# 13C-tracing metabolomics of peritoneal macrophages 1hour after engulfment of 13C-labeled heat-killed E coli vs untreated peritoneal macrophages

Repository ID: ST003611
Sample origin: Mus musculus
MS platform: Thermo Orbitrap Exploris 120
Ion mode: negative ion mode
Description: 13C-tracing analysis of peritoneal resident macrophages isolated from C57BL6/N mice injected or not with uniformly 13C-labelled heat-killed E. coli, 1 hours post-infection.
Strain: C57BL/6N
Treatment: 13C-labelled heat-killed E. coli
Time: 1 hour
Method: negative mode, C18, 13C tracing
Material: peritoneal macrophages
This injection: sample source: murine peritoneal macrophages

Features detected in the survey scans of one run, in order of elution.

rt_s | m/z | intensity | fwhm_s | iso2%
41 | 678.883 | 1.5e5 | 3 | -
41 | 630.960 | 1.5e5 | 2 | -
41 | 572.861 | 1.5e5 | 5 | -
41 | 206.975 | 1.3e5 | 4 | -
41 | 784.847 | 1.3e5 | 2 | -
41 | 552.894 | 1.2e5 | 2 | -
41 | 445.891 | 1.0e5 | 2 | -
41 | 302.948 | 9.8e5 | 5 | -
41 | 384.951 | 7.8e5 | 5 | -
41 | 145.098 | 5.4e5 | 6 | -
41 | 514.876 | 4.4e5 | 5 | -
41 | 288.932 | 3.8e5 | 4 | -
41 | 131.083 | 3.7e5 | 5 | -
41 | 556.887 | 3.6e5 | 5 | -
41 | 824.725 | 3.5e5 | 5 | -
41 | 330.943 | 3.5e5 | 5 | -
41 | 652.789 | 3.2e5 | 5 | -
41 | 370.935 | 3.2e5 | 5 | -
41 | 114.980 | 3.1e5 | 5 | -
41 | 142.975 | 2.8e5 | 5 | -
41 | 596.879 | 2.6e5 | 5 | -
41 | 856.730 | 2.1e5 | 4 | -
41 | 766.740 | 1.8e5 | 2 | -
41 | 478.906 | 1.8e5 | 3 | -
41 | 582.864 | 1.6e5 | 3 | -
41 | 808.751 | 1.6e5 | 4 | -
41 | 384.893 | 1.6e5 | 4 | -
41 | 774.727 | 1.6e5 | 4 | -
41 | 530.850 | 1.3e5 | 4 | -
41 | 612.853 | 1.1e5 | 3 | -
41 | 375.869 | 1.1e5 | 2 | -
41 | 253.078 | 1.0e5 | 5 | -
41 | 482.871 | 8.8e5 | 6 | -
41 | 268.924 | 7.8e5 | 6 | -
41 | 474.884 | 6.1e5 | 4 | -
41 | 612.797 | 6.1e5 | 5 | -
41 | 490.915 | 5.4e5 | 5 | -
41 | 580.848 | 4.8e5 | 4 | -
41 | 718.761 | 4.7e5 | 5 | -
41 | 506.832 | 4.6e5 | 6 | -
41 | 444.894 | 4.0e5 | 6 | -
41 | 144.975 | 3.6e5 | 6 | -
41 | 620.840 | 3.3e5 | 5 | -
41 | 196.983 | 3.2e5 | 5 | -
41 | 750.766 | 3.0e5 | 5 | -
41 | 840.699 | 3.0e5 | 4 | -
41 | 710.774 | 2.9e5 | 4 | -
41 | 734.735 | 2.8e5 | 5 | -
41 | 436.907 | 2.8e5 | 5 | -
41 | 354.904 | 2.8e5 | 5 | -
41 | 792.776 | 2.7e5 | 3 | -
41 | 668.763 | 2.3e5 | 2 | -
41 | 562.799 | 2.1e5 | 5 | -
41 | 312.893 | 1.8e5 | 5 | -
41 | 922.702 | 1.5e5 | 4 | -
41 | 930.688 | 1.3e5 | 1 | -
41 | 429.889 | 1.3e5 | 5 | -
41 | 114.025 | 1.3e5 | 1 | -
41 | 158.970 | 1.2e5 | 2 | -
41 | 554.812 | 1.2e5 | 3 | -
41 | 742.779 | 1.2e5 | 3 | -
41 | 324.914 | 1.1e5 | 2 | -
41 | 368.919 | 7.7e5 | 5 | -
41 | 408.912 | 6.9e5 | 4 | -
41 | 256.927 | 5.3e5 | 6 | -
41 | 498.845 | 5.0e5 | 4 | -
41 | 604.809 | 4.8e5 | 4 | -
41 | 248.939 | 4.5e5 | 5 | -
41 | 206.929 | 3.7e5 | 4 | -
41 | 628.771 | 3.7e5 | 4 | -
41 | 173.104 | 2.9e5 | 6 | -
41 | 644.802 | 2.8e5 | 5 | -
41 | 176.976 | 2.8e5 | 5 | -
41 | 702.786 | 2.0e5 | 4 | -
41 | 542.871 | 1.9e5 | 5 | -
41 | 466.897 | 1.8e5 | 2 | -
41 | 856.673 | 1.4e5 | 3 | -
41 | 566.833 | 1.3e5 | 5 | -
41 | 355.873 | 1.1e5 | 3 | -
41 | 880.691 | 1.1e5 | 2 | -
41 | 636.814 | 1.0e5 | 3 | -
42 | 326.909 | 8.5e5 | 4 | -
42 | 416.842 | 3.7e5 | 4 | -
42 | 272.901 | 2.7e5 | 4 | -
42 | 312.914 | 2.6e5 | 4 | -
42 | 408.855 | 2.5e5 | 4 | -
42 | 180.952 | 2.0e5 | 4 | -
42 | 460.868 | 1.9e5 | 5 | -
42 | 262.929 | 1.8e5 | 3 | -
42 | 302.890 | 1.6e5 | 3 | -
42 | 596.822 | 1.5e5 | 3 | -
42 | 424.886 | 1.5e5 | 4 | -
42 | 150.962 | 1.1e5 | 4 | -
42 | 74.962 | 1.0e5 | 4 | -
42 | 260.880 | 1.0e5 | 3 | -
42 | 346.911 | 1.0e5 | 3 | -
42 | 334.896 | 1.0e6 | 4 | -
42 | 400.868 | 8.3e5 | 4 | -
42 | 432.873 | 5.9e5 | 4 | -
42 | 164.978 | 5.7e5 | 6 | -
